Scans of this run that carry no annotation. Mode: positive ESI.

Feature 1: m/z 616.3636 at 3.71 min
273.1195,"100"
358.2036,"85"
372.1859,"74"
386.2028,"72"
368.1902,"70"
201.1217,"66"
485.2721,"66"
228.1310,"64"
616.3697,"64"
255.1072,"63"
315.1631,"62"
171.1125,"62"
297.1538,"59"
129.1023,"54"
258.1449,"53"
198.0874,"51"
120.0811,"48"
216.0993,"47"
458.2762,"44"
143.1169,"43"
110.0704,"42"
226.0811,"41"
136.0745,"39"
229.1538,"37"
215.1385,"37"
227.1117,"37"
202.0772,"36"
229.1174,"35"

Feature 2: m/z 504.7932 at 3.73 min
110.0716,"100"
120.0820,"93"
159.0912,"80"
199.1805,"71"
136.0741,"66"
129.1024,"59"
227.1736,"54"
215.1394,"44"
221.1029,"40"
200.1386,"34"
242.1511,"33"
314.1459,"31"
157.1305,"31"
173.0928,"30"
147.1133,"30"
201.1250,"30"
228.1333,"29"
187.1046,"28"
102.0558,"28"
249.0979,"27"
183.1116,"27"
156.0774,"27"
279.1316,"26"
226.1210,"26"
203.0679,"26"
424.1991,"25"
130.0866,"24"
356.1938,"24"

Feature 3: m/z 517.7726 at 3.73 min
155.0812,"100"
120.0808,"48"
127.0857,"46"
129.1011,"40"
215.1387,"33"
254.1478,"30"
136.0755,"26"
156.0824,"25"
173.1299,"23"
169.1322,"23"
187.1064,"21"
201.1222,"20"
226.1529,"18"
110.0722,"17"
197.1276,"17"
200.1008,"16"
294.1534,"15"
188.0716,"13"
173.0911,"13"
193.0976,"13"
199.1790,"12"
187.0726,"12"
143.1187,"12"
199.1074,"12"
203.1016,"11"
130.0649,"11"
317.6742,"11"
471.2736,"11"

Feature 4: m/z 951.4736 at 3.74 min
951.4784,"100"
401.1658,"38"
330.1308,"25"
452.2487,"19"
500.2314,"15"
259.0929,"13"
587.2683,"12"
569.2550,"9"
218.1476,"9"
402.1690,"8"
302.1302,"7"
365.2196,"6"
551.3199,"6"
570.2551,"5"
808.4290,"5"
453.2484,"4"
241.0797,"4"
187.1049,"4"
147.1110,"4"
716.3275,"4"
366.2203,"4"
403.1697,"4"
949.4493,"4"
235.1090,"4"
129.1053,"4"
215.1389,"3"
947.9291,"3"
948.4727,"3"

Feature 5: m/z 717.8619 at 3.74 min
186.0865,"100"
136.0735,"32"
345.1394,"31"
568.7857,"31"
472.2028,"28"
226.1171,"24"
141.0651,"24"
169.0590,"23"
299.1715,"22"
569.2812,"19"
373.1347,"19"
245.0745,"19"
189.0842,"18"
217.0848,"18"
228.1367,"18"
458.2242,"18"
244.1268,"17"
355.1284,"17"
520.3062,"16"
183.1108,"16"
272.1705,"16"
413.2299,"16"
569.7766,"16"
229.1527,"16"
462.2203,"16"
158.0925,"16"
473.1975,"16"
335.1880,"16"

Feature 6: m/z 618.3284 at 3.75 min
540.0063,"100"
157.1330,"99"
244.1656,"94"
173.1286,"69"
185.1270,"50"
558.0195,"45"
201.1212,"40"
477.9883,"40"
136.0747,"39"
328.1124,"30"
147.1130,"30"
268.1639,"29"
346.1241,"29"
475.9960,"27"
393.9687,"26"
286.1769,"26"
245.1687,"25"
215.1371,"25"
455.9870,"24"
415.9760,"24"
110.0717,"20"
413.9745,"19"
226.1506,"19"
215.1006,"18"
265.1184,"17"
231.1014,"16"
343.2299,"16"
491.1797,"16"

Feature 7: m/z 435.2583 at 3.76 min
120.0803,"100"
265.1535,"31"
143.1183,"30"
136.0740,"15"
171.1133,"15"
121.0837,"13"
219.1497,"11"
175.1170,"10"
129.1025,"9"
235.1100,"8"
215.1380,"8"
159.0908,"7"
147.1133,"7"
227.1049,"7"
110.0711,"7"
173.1301,"7"
266.1548,"6"
185.1596,"6"
199.1066,"6"
201.1291,"6"
144.1204,"6"
183.1103,"6"
195.1151,"5"
255.1428,"5"
130.0888,"5"
185.1266,"5"
187.1398,"5"
199.1801,"5"

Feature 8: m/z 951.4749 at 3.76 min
951.4750,"100"
401.1667,"51"
330.1282,"30"
500.2324,"16"
452.2478,"16"
129.1011,"15"
569.2540,"15"
716.3248,"14"
610.3077,"12"
587.2689,"12"
302.1316,"11"
365.2109,"10"
402.1629,"10"
331.1387,"9"
556.2137,"9"
820.3790,"8"
622.3475,"8"
258.1041,"8"
120.0806,"8"
228.1355,"8"
297.1505,"8"
933.4609,"8"
800.5475,"8"
586.2182,"8"
349.1520,"8"
693.3817,"8"
259.0912,"8"
363.1695,"7"

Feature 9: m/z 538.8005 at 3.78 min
185.1647,"100"
213.1594,"71"
525.2654,"49"
227.1025,"46"
110.0711,"45"
120.0804,"41"
136.0764,"36"
129.1014,"36"
362.2006,"34"
199.1067,"26"
305.1844,"25"
209.1023,"25"
267.1075,"25"
258.1411,"24"
376.1857,"23"
413.2159,"23"
216.0982,"22"
484.2478,"21"
147.1131,"19"
187.1434,"19"
197.0907,"18"
214.1596,"18"
130.0872,"17"
211.1443,"17"
173.1254,"17"
201.1210,"16"
239.1120,"15"
318.1397,"15"

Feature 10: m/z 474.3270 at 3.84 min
110.0696,"100"
215.1370,"98"
120.0804,"89"
129.1014,"86"
187.1423,"86"
136.0727,"84"
201.1202,"79"
183.1108,"72"
159.0854,"64"
147.1110,"59"
197.1288,"56"
175.1187,"55"
242.1507,"50"
243.1340,"50"
229.1180,"48"
213.1592,"45"
235.1110,"43"
199.1814,"42"
199.1080,"42"
251.1468,"42"
173.1256,"40"
143.1161,"38"
130.0525,"37"
187.1077,"37"
127.0872,"36"
132.0997,"36"
169.0928,"35"
238.1276,"35"

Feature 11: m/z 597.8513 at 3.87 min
379.2202,"100"
200.1382,"90"
325.1842,"80"
183.1498,"66"
282.1669,"64"
195.1108,"59"
563.3263,"57"
379.7200,"53"
228.1340,"43"
187.1086,"41"
466.2706,"41"
136.0760,"37"
211.1422,"37"
201.1227,"33"
331.1955,"33"
330.6931,"30"
126.0539,"29"
352.1947,"28"
407.2261,"27"
129.1033,"27"
155.0808,"27"
173.1271,"26"
215.1399,"24"
380.2231,"24"
369.2219,"24"
564.3302,"22"
492.2904,"22"
229.1546,"22"

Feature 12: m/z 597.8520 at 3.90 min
200.1382,"100"
379.2198,"92"
330.6937,"82"
183.1503,"62"
492.2892,"60"
563.3278,"58"
325.1872,"55"
187.1069,"50"
211.1436,"45"
379.7224,"45"
129.1004,"41"
228.1329,"40"
282.1705,"39"
136.0748,"39"
331.1940,"36"
564.3307,"33"
120.0796,"32"
492.7936,"31"
369.2241,"29"
183.1136,"28"
141.1016,"28"
175.1179,"27"
466.2734,"27"
155.1167,"27"
173.1280,"26"
126.0557,"25"
371.2244,"25"
201.1240,"24"

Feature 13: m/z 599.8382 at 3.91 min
169.0968,"100"
371.2269,"65"
492.2907,"59"
248.1598,"48"
201.1227,"47"
326.1727,"47"
282.1763,"45"
563.3280,"44"
492.7922,"41"
379.2207,"40"
155.0821,"39"
200.1380,"38"
526.2881,"38"
397.2077,"35"
127.0873,"33"
198.0874,"32"
120.0804,"30"
325.1853,"30"
169.1325,"29"
141.1015,"29"
129.1021,"29"
413.1996,"29"
228.1333,"26"
171.1129,"26"
203.1377,"25"
183.1491,"24"
330.1645,"22"
330.6932,"22"

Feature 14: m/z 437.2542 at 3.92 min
201.1234,"100"
204.1335,"27"
204.1001,"17"
129.1019,"15"
156.1021,"14"
147.0443,"14"
141.1016,"14"
229.1167,"13"
183.1115,"12"
301.1851,"12"
216.0963,"11"
147.1122,"10"
240.1339,"10"
202.1263,"10"
292.1988,"9"
311.1694,"9"
329.1799,"9"
173.1276,"9"
186.1227,"9"
317.2180,"9"
198.0866,"8"
283.1738,"8"
184.0980,"7"
155.1173,"7"
120.0810,"7"
258.1443,"6"
129.0650,"6"
136.0744,"5"

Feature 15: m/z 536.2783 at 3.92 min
129.1022,"100"
110.0720,"91"
267.1068,"58"
250.1180,"51"
215.1357,"45"
201.1225,"42"
147.1119,"41"
136.0754,"40"
120.0799,"40"
213.0873,"39"
130.0867,"39"
239.1124,"36"
272.1674,"30"
211.1520,"29"
185.1624,"29"
237.1346,"28"
171.1141,"27"
213.1593,"27"
362.1904,"26"
467.2246,"25"
173.1299,"25"
199.1082,"25"
197.1273,"24"
159.0941,"22"
345.2136,"22"
258.1531,"22"
209.0987,"21"
192.0752,"21"

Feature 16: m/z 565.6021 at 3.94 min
129.1022,"100"
262.1402,"27"
213.0871,"25"
226.1171,"24"
240.1333,"24"
147.1125,"17"
409.2084,"15"
136.0756,"15"
244.1285,"14"
373.1719,"14"
415.1658,"14"
185.0911,"13"
537.3008,"12"
104.0528,"11"
344.1252,"10"
120.0807,"10"
565.5948,"9"
304.1663,"9"
405.2132,"9"
110.0730,"9"
201.0860,"8"
130.0869,"8"
181.0620,"8"
102.0539,"8"
391.1973,"8"
209.0915,"8"
183.1505,"8"
520.2376,"8"

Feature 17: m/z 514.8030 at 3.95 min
251.1197,"100"
120.0806,"79"
206.0993,"58"
446.2610,"55"
129.1021,"43"
248.1579,"35"
173.1254,"31"
279.1128,"24"
207.1133,"23"
181.0979,"23"
104.0533,"23"
511.3245,"22"
155.0843,"21"
185.1284,"19"
414.2725,"18"
252.1208,"17"
349.2073,"17"
268.1624,"17"
199.1067,"16"
171.1124,"16"
130.1055,"16"
306.1454,"16"
288.1306,"16"
110.0715,"15"
159.1110,"15"
175.1194,"15"
147.1132,"15"
229.1539,"15"

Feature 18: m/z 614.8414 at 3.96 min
492.2889,"100"
155.0813,"57"
136.0754,"47"
248.1594,"39"
228.0962,"38"
413.2001,"38"
127.0860,"37"
171.0769,"32"
169.1346,"32"
110.0708,"27"
227.1036,"26"
244.1659,"26"
526.2881,"25"
147.1104,"24"
185.1639,"24"
492.7910,"24"
361.2420,"23"
129.1018,"22"
161.0920,"22"
187.0712,"21"
187.1069,"21"
595.3302,"21"
200.1357,"21"
120.0785,"20"
185.1261,"20"
173.1280,"20"
185.0906,"20"
201.1194,"20"

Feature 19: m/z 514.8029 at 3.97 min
251.1217,"100"
120.0810,"94"
446.2609,"68"
206.0988,"48"
248.1591,"45"
129.1018,"35"
147.1119,"28"
132.0805,"28"
279.1158,"24"
252.1258,"23"
219.1114,"21"
349.2076,"19"
288.1326,"19"
199.1072,"18"
104.0528,"17"
171.1125,"17"
130.0645,"17"
181.0963,"16"
191.1168,"16"
207.1086,"15"
282.1429,"15"
130.0856,"14"
230.1470,"14"
155.0824,"13"
173.1266,"12"
245.1276,"12"
157.1328,"12"
428.2456,"12"

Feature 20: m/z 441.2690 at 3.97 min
120.0806,"100"
129.1028,"89"
110.0725,"82"
183.1497,"63"
187.1441,"60"
130.0878,"54"
201.1237,"52"
229.1541,"52"
171.1109,"46"
147.0434,"45"
213.0889,"45"
159.0923,"44"
136.0760,"42"
147.1118,"41"
141.1040,"39"
204.1005,"38"
175.0760,"37"
215.1371,"34"
185.0966,"34"
197.1258,"33"
292.2013,"32"
217.0810,"31"
173.1291,"31"
103.0542,"31"
132.0815,"31"
185.1613,"29"
157.1355,"28"
197.1593,"28"

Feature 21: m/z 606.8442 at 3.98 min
120.0805,"100"
244.1639,"95"
249.1224,"87"
231.1116,"78"
211.1440,"63"
492.2933,"63"
155.0809,"57"
129.1014,"57"
183.1498,"54"
237.1252,"51"
259.1040,"43"
355.1979,"41"
110.0693,"39"
240.0978,"38"
601.3131,"38"
147.1119,"37"
406.2296,"34"
248.1590,"34"
413.2000,"34"
169.1324,"33"
568.2923,"32"
212.1014,"31"
393.2542,"30"
461.2560,"30"
136.0757,"29"
226.1547,"28"
127.0852,"28"
197.1273,"27"

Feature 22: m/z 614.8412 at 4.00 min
248.1601,"100"
155.0813,"95"
492.2894,"84"
127.0876,"82"
129.1015,"75"
136.0741,"62"
413.1984,"60"
110.0718,"59"
116.0705,"57"
175.1185,"57"
169.1331,"56"
120.0790,"56"
147.0751,"55"
161.0917,"54"
228.0985,"53"
199.1796,"52"
173.1282,"51"
244.1657,"49"
492.7950,"48"
217.1371,"47"
243.1313,"47"
197.1289,"47"
227.1758,"43"
167.0854,"43"
200.1842,"42"
520.8023,"41"
260.1588,"40"
212.1037,"39"

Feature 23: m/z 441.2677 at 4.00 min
120.0806,"100"
129.1010,"70"
229.1553,"68"
136.0758,"46"
110.0709,"44"
215.1394,"43"
199.1810,"35"
197.1231,"34"
175.1184,"32"
201.1227,"30"
101.0687,"28"
183.1480,"28"
157.1331,"23"
170.0625,"23"
159.0909,"22"
102.0540,"22"
255.1390,"21"
143.1178,"21"
211.1458,"20"
243.1292,"20"
241.0815,"20"
115.0831,"19"
172.1048,"19"
171.0723,"19"
235.1171,"19"
244.1629,"19"
254.1553,"19"
209.0919,"18"

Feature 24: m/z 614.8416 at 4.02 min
129.1028,"100"
199.1797,"96"
215.1391,"92"
492.7893,"84"
248.1578,"79"
110.0733,"78"
120.0814,"75"
127.0868,"74"
342.2025,"72"
155.0815,"70"
492.2916,"70"
413.1957,"64"
217.1375,"62"
147.1114,"58"
227.1756,"58"
228.0982,"57"
136.0752,"56"
171.0764,"54"
161.0898,"54"
330.1631,"53"
197.1268,"53"
229.1508,"52"
212.1040,"50"
200.1392,"50"
526.2825,"48"
187.0718,"47"
216.0975,"46"
169.1322,"46"

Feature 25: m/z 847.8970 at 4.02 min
847.8986,"100"
129.1016,"85"
226.1162,"53"
244.1266,"30"
243.1288,"19"
838.8904,"18"
240.1338,"16"
409.2090,"16"
839.3830,"14"
447.1603,"13"
213.0837,"13"
227.1119,"12"
344.1253,"12"
725.8643,"11"
209.0910,"11"
774.8441,"11"
666.3456,"11"
136.0767,"10"
355.1648,"9"
262.1379,"9"
130.0860,"9"
783.8834,"9"
203.1010,"9"
199.0705,"9"
544.2037,"9"
775.3443,"9"
485.2598,"8"
537.3067,"8"

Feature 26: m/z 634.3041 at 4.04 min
539.3277,"100"
120.0808,"85"
129.1025,"68"
136.0754,"55"
110.0707,"48"
201.1209,"39"
442.2731,"39"
227.1032,"38"
372.1783,"33"
540.3310,"32"
207.1109,"32"
147.1144,"30"
173.1260,"29"
346.1366,"29"
233.1327,"28"
228.1324,"28"
215.1370,"28"
199.0699,"27"
229.1532,"27"
330.1756,"26"
217.1276,"26"
230.1538,"26"
357.1796,"26"
159.0882,"25"
187.1432,"25"
381.1479,"24"
175.1160,"24"
595.2440,"23"

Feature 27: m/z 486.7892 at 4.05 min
147.1127,"100"
185.1286,"90"
314.1702,"87"
201.0864,"85"
140.0705,"85"
129.1022,"64"
157.1322,"62"
173.0912,"58"
246.1811,"57"
283.1414,"56"
130.0857,"54"
185.0904,"49"
184.1081,"43"
212.1016,"43"
396.2260,"38"
385.2074,"36"
467.2571,"35"
284.1376,"30"
256.1657,"29"
136.0741,"28"
215.1389,"28"
110.0727,"27"
120.0790,"27"
238.1194,"26"
368.2276,"26"
359.2652,"26"
167.0795,"25"
195.0794,"24"

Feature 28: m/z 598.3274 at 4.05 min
136.0751,"100"
249.1593,"67"
235.1179,"62"
277.1540,"38"
130.0509,"31"
120.0810,"30"
201.1219,"30"
229.1527,"29"
147.0769,"28"
441.2648,"27"
226.1187,"26"
372.1880,"25"
207.1233,"22"
379.2213,"21"
171.1121,"20"
200.1394,"20"
143.1183,"20"
278.1553,"20"
183.1489,"20"
173.1264,"19"
169.0968,"19"
435.2307,"19"
417.2240,"19"
371.2263,"19"
110.0712,"19"
141.1020,"19"
185.0917,"17"
304.1376,"16"

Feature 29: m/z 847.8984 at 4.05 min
129.1019,"100"
847.8992,"91"
244.1270,"52"
226.1182,"49"
262.1377,"25"
409.2101,"22"
373.1692,"13"
544.2018,"13"
413.1772,"11"
120.0816,"11"
240.1339,"11"
344.1293,"11"
213.0862,"10"
666.3468,"10"
725.8800,"9"
197.1255,"9"
779.4204,"9"
209.0921,"9"
774.8499,"9"
245.1257,"9"
227.1234,"8"
537.3052,"8"
726.8580,"8"
201.0854,"8"
326.1361,"8"
110.0694,"8"
661.8267,"8"
173.1242,"8"

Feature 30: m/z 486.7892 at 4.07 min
129.1015,"100"
201.0875,"95"
147.1131,"70"
140.0703,"67"
185.1285,"64"
130.0863,"59"
314.1700,"58"
173.0915,"47"
246.1816,"47"
212.1028,"45"
157.1338,"45"
243.1309,"45"
283.1393,"43"
120.0805,"39"
136.0748,"38"
185.0914,"38"
467.2609,"37"
184.1066,"36"
396.2235,"35"
110.0706,"34"
195.0781,"33"
256.1649,"28"
185.1652,"26"
477.7830,"25"
265.1293,"24"
175.1178,"24"
238.1189,"24"
213.0861,"23"

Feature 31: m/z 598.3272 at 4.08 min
136.0758,"100"
249.1588,"74"
277.1548,"65"
235.1159,"58"
120.0802,"57"
441.2711,"56"
143.1175,"49"
200.1384,"42"
171.1120,"40"
226.1198,"39"
110.0717,"38"
169.0968,"38"
372.1892,"37"
185.0898,"35"
435.2414,"34"
514.8037,"32"
207.1241,"29"
141.1002,"27"
130.0496,"26"
548.3189,"25"
229.1525,"25"
175.1188,"24"
228.1328,"24"
147.0749,"24"
474.2634,"24"
417.2222,"24"
211.1425,"24"
355.1625,"23"

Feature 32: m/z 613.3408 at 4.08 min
129.1026,"100"
585.3264,"83"
299.1693,"66"
212.1025,"66"
136.0755,"62"
171.1103,"60"
470.2951,"55"
189.1214,"54"
200.1395,"53"
120.0810,"49"
227.1015,"49"
185.0894,"46"
611.3815,"46"
200.1043,"45"
384.2285,"45"
159.0764,"44"
314.1879,"43"
284.1605,"42"
242.1504,"41"
325.1862,"40"
169.1327,"40"
172.1071,"40"
187.1039,"38"
101.0716,"38"
611.3415,"37"
294.1835,"37"
240.1286,"36"
300.1538,"36"

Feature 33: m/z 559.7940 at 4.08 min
136.0746,"100"
258.1426,"73"
201.1223,"66"
159.0795,"65"
129.1028,"64"
215.1365,"51"
257.1596,"50"
131.0813,"48"
229.1547,"48"
228.1320,"47"
240.1346,"46"
357.1897,"44"
102.0550,"43"
120.0799,"42"
147.1117,"42"
110.0716,"38"
173.1288,"38"
183.1490,"37"
315.1647,"37"
171.1135,"36"
445.2757,"35"
269.1566,"34"
297.1542,"33"
175.1186,"33"
227.0990,"33"
201.0877,"33"
217.0811,"32"
155.0800,"32"

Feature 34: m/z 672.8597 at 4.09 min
173.1280,"100"
201.1232,"98"
120.0818,"57"
244.1651,"33"
199.1798,"32"
229.1534,"31"
661.3267,"28"
129.1018,"24"
314.2061,"23"
227.0969,"22"
136.0773,"21"
128.1053,"20"
215.1367,"20"
243.1331,"20"
429.2650,"19"
183.1475,"18"
110.0709,"18"
226.1208,"18"
101.0702,"18"
130.0857,"17"
331.1970,"17"
201.0859,"17"
187.1485,"16"
574.3063,"16"
226.1569,"16"
175.1182,"16"
159.0925,"16"
217.1194,"16"

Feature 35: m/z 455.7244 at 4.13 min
120.0801,"100"
136.0751,"97"
110.0718,"84"
235.1170,"44"
237.1230,"33"
129.1030,"33"
187.1054,"30"
201.1209,"22"
101.0712,"21"
283.1506,"20"
207.1201,"19"
130.0845,"19"
159.0897,"19"
213.0864,"18"
174.0890,"18"
246.1825,"17"
286.1478,"17"
400.1608,"16"
130.0660,"16"
197.1257,"16"
200.1382,"15"
227.1047,"15"
173.1316,"15"
231.1177,"15"
256.1769,"15"
137.0768,"14"
185.1637,"13"
411.1941,"13"

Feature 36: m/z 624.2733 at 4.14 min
622.0283,"100"
540.0041,"16"
477.9872,"6"
261.0900,"6"
393.9692,"5"
475.9909,"5"
558.0183,"4"
455.9828,"3"
120.0798,"3"
541.0077,"2"
233.0961,"2"
215.1382,"2"
129.1026,"2"
415.9721,"2"
243.1335,"2"

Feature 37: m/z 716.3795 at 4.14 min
341.2170,"100"
716.3787,"85"
171.1106,"84"
129.1019,"79"
201.1241,"68"
263.0872,"59"
229.1210,"54"
313.2221,"50"
219.0779,"49"
143.1183,"48"
215.1378,"44"
569.3264,"44"
328.1854,"42"
228.1355,"42"
714.3373,"41"
244.1273,"41"
136.0741,"38"
120.0795,"38"
426.3078,"37"
187.1407,"37"
284.1982,"37"
260.2011,"36"
286.1338,"35"
372.1840,"34"
227.1006,"33"
235.1180,"33"
301.1546,"30"
213.1605,"29"

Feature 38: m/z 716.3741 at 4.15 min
129.1013,"100"
171.1121,"86"
328.1873,"82"
341.2160,"82"
215.1388,"77"
716.3770,"66"
143.1184,"64"
245.1277,"55"
263.0888,"52"
136.0750,"48"
159.0781,"48"
228.1362,"48"
426.3060,"48"
243.1343,"46"
187.0707,"45"
219.0804,"44"
286.1377,"42"
240.1302,"42"
204.1351,"41"
500.2126,"41"
226.1146,"40"
216.1413,"40"
229.1199,"40"
313.2240,"38"
469.2791,"38"
169.0958,"37"
200.1377,"37"
454.2328,"37"

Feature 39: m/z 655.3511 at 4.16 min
201.1195,"100"
120.0795,"69"
215.1376,"65"
584.3456,"60"
153.1015,"52"
653.3344,"48"
242.1474,"48"
541.3077,"46"
229.1003,"46"
183.1489,"44"
136.0755,"43"
129.1014,"43"
173.0886,"41"
278.1122,"40"
227.1062,"39"
585.3365,"39"
249.1265,"37"
542.3120,"37"
375.2010,"36"
187.1103,"35"
147.1109,"33"
245.0792,"32"
229.1576,"32"
487.2806,"31"
228.1322,"30"
186.1303,"30"
130.0500,"30"
217.0808,"30"

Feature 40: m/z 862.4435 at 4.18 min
862.4427,"100"
357.1765,"28"
860.4513,"14"
413.1808,"13"
358.1751,"12"
599.8508,"11"
175.1222,"10"
187.1029,"10"
245.0767,"8"
268.1633,"8"
600.3666,"8"
498.2537,"8"
113.0719,"7"
243.1291,"7"
264.1407,"7"
129.1010,"7"
549.2761,"7"
304.1667,"7"
272.1281,"7"
408.2155,"6"
159.0877,"6"
171.1159,"6"
215.0997,"6"
399.1993,"6"
314.1527,"6"
449.2362,"6"
224.1131,"6"
197.1271,"6"

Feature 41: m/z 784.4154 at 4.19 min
242.1490,"100"
136.0756,"43"
129.0996,"36"
628.3271,"35"
120.0800,"32"
226.1201,"28"
243.1450,"28"
782.9058,"26"
285.1905,"26"
313.1812,"25"
298.1703,"25"
297.1559,"22"
782.4004,"22"
197.1281,"21"
593.2662,"21"
185.0910,"21"
244.1676,"21"
211.1440,"21"
331.1794,"21"
629.3616,"20"
169.0986,"20"
171.1155,"20"
215.1353,"19"
158.0910,"19"
323.1829,"19"
445.2141,"19"
201.1263,"19"
300.1227,"19"

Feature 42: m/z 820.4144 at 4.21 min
376.1839,"100"
820.4125,"85"
660.3375,"83"
632.3408,"83"
285.1567,"73"
561.2664,"68"
447.2257,"57"
235.1073,"54"
263.1019,"48"
533.2690,"47"
161.0885,"45"
257.1596,"44"
374.1995,"43"
356.1939,"42"
245.0777,"40"
227.1234,"38"
129.1016,"38"
120.0818,"37"
242.1497,"35"
562.2690,"34"
633.3433,"34"
215.1387,"34"
377.1866,"34"
329.1416,"32"
186.0858,"31"
504.2376,"31"
490.2274,"31"
243.1357,"29"

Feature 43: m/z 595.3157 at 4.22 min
201.1221,"100"
110.0713,"83"
200.1400,"74"
120.0801,"72"
129.1029,"58"
136.0755,"58"
173.1269,"55"
325.1877,"52"
141.1029,"45"
183.1495,"43"
233.1665,"42"
379.2211,"42"
171.1139,"40"
330.6948,"40"
510.2539,"40"
213.0879,"39"
175.1170,"38"
229.1185,"38"
102.0531,"37"
195.0845,"37"
217.1314,"37"
563.3159,"35"
228.1315,"34"
159.0872,"33"
215.1360,"32"
229.1591,"32"
379.7142,"31"
244.1347,"30"

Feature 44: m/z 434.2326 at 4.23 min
129.1015,"100"
345.2238,"46"
226.1187,"43"
120.0803,"42"
175.1174,"37"
110.0696,"35"
158.0928,"29"
215.1396,"28"
159.0893,"27"
136.0781,"26"
157.0624,"24"
173.1282,"24"
199.1822,"23"
282.0696,"23"
102.0568,"20"
215.1127,"20"
328.1960,"18"
217.0799,"18"
232.1400,"18"
209.0924,"18"
245.0721,"17"
229.1151,"16"
197.1268,"16"
208.1059,"16"
132.0792,"15"
136.0385,"15"
185.0513,"15"
143.0460,"14"

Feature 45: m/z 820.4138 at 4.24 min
263.0998,"100"
660.3336,"74"
376.1853,"72"
561.2628,"64"
235.1068,"56"
661.3419,"39"
820.4145,"36"
374.2001,"34"
185.1284,"34"
285.1550,"34"
447.2253,"33"
632.3428,"33"
264.1036,"32"
504.2429,"31"
120.0799,"30"
558.3201,"27"
356.1889,"26"
358.1714,"26"
229.1154,"26"
533.2711,"25"
505.2556,"25"
731.3691,"25"
175.1185,"24"
167.0818,"23"
243.1322,"22"
370.2464,"22"
168.0682,"21"
329.1428,"21"

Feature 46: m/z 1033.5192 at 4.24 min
435.1888,"100"
599.3406,"64"
1033.5134,"59"
528.2990,"40"
506.2295,"39"
397.2068,"30"
415.2236,"30"
486.2542,"27"
571.3409,"24"
436.1933,"23"
600.3417,"23"
581.3243,"20"
468.2420,"20"
185.0889,"14"
529.3033,"14"
783.4097,"13"
441.2289,"13"
601.3425,"12"
510.2935,"12"
286.1724,"12"
500.3062,"12"
399.1704,"12"
344.1803,"11"
1031.5558,"11"
268.1311,"11"
243.1349,"11"
357.2110,"10"
326.1699,"10"

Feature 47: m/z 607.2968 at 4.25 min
237.1219,"100"
120.0790,"45"
110.0703,"39"
136.0754,"32"
129.1042,"29"
265.1176,"29"
235.1169,"23"
147.1120,"20"
187.1427,"16"
266.1212,"14"
187.0671,"14"
185.0928,"13"
172.1131,"13"
169.1338,"12"
229.1209,"12"
382.1845,"11"
400.1700,"11"
187.1083,"11"
238.1255,"11"
102.0560,"11"
285.1345,"11"
217.1364,"11"
197.1267,"11"
215.1408,"11"
157.0963,"10"
201.1209,"10"
199.0689,"10"
166.0623,"10"

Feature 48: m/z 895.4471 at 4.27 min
895.4406,"100"
120.0811,"55"
689.3232,"52"
893.4429,"52"
576.2344,"45"
215.1366,"42"
779.3649,"39"
325.1890,"37"
228.1336,"30"
436.1848,"30"
671.3032,"29"
136.0781,"29"
760.3575,"28"
138.0575,"28"
707.3297,"27"
542.2506,"27"
594.2422,"26"
226.1231,"25"
562.2988,"25"
204.0884,"25"
244.1235,"25"
672.3151,"25"
679.3270,"25"
778.3790,"25"
559.2602,"24"
442.2525,"23"
440.2430,"23"
742.3540,"22"

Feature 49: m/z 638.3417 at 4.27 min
173.1277,"100"
201.1223,"77"
129.1019,"34"
283.1370,"28"
260.1964,"25"
229.1176,"25"
186.1210,"24"
147.1128,"23"
358.1594,"22"
130.0863,"22"
215.1387,"21"
155.0816,"20"
301.1523,"18"
110.0703,"17"
174.1323,"17"
187.1069,"16"
211.1427,"15"
244.0921,"14"
259.0930,"14"
284.1236,"14"
183.1120,"13"
229.1545,"13"
632.3361,"13"
172.1077,"13"
202.1269,"12"
400.2200,"12"
359.1651,"12"
129.0625,"12"

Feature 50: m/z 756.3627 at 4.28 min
756.3672,"100"
129.1030,"62"
215.1422,"53"
187.1436,"50"
567.3230,"44"
197.1269,"43"
110.0707,"41"
530.2791,"32"
294.1748,"31"
216.0947,"29"
195.0896,"28"
136.0747,"28"
754.4105,"25"
171.1159,"23"
240.0955,"23"
242.1519,"23"
245.0938,"22"
412.1810,"22"
145.0635,"22"
173.1249,"22"
217.0805,"22"
243.1301,"21"
286.1294,"21"
183.1498,"21"
316.1231,"20"
225.1021,"20"
284.1259,"20"
213.1571,"20"

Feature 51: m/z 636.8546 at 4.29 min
173.1273,"100"
201.1233,"77"
129.1017,"43"
155.0819,"25"
229.1169,"19"
358.1613,"18"
259.0929,"17"
172.1066,"17"
110.0709,"16"
147.1127,"16"
301.1519,"14"
260.1959,"14"
283.1413,"14"
174.1293,"14"
337.1854,"13"
400.2207,"12"
202.1263,"11"
186.1239,"11"
215.1351,"10"
120.0796,"10"
382.2010,"10"
130.0867,"10"
517.2960,"10"
183.1105,"10"
136.0751,"9"
211.1449,"9"
300.1896,"9"
183.1473,"9"

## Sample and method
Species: Mus musculus
Mass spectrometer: maXis
Preparation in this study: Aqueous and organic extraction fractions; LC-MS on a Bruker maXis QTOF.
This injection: extract: aqueous
Data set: Mouse dataset
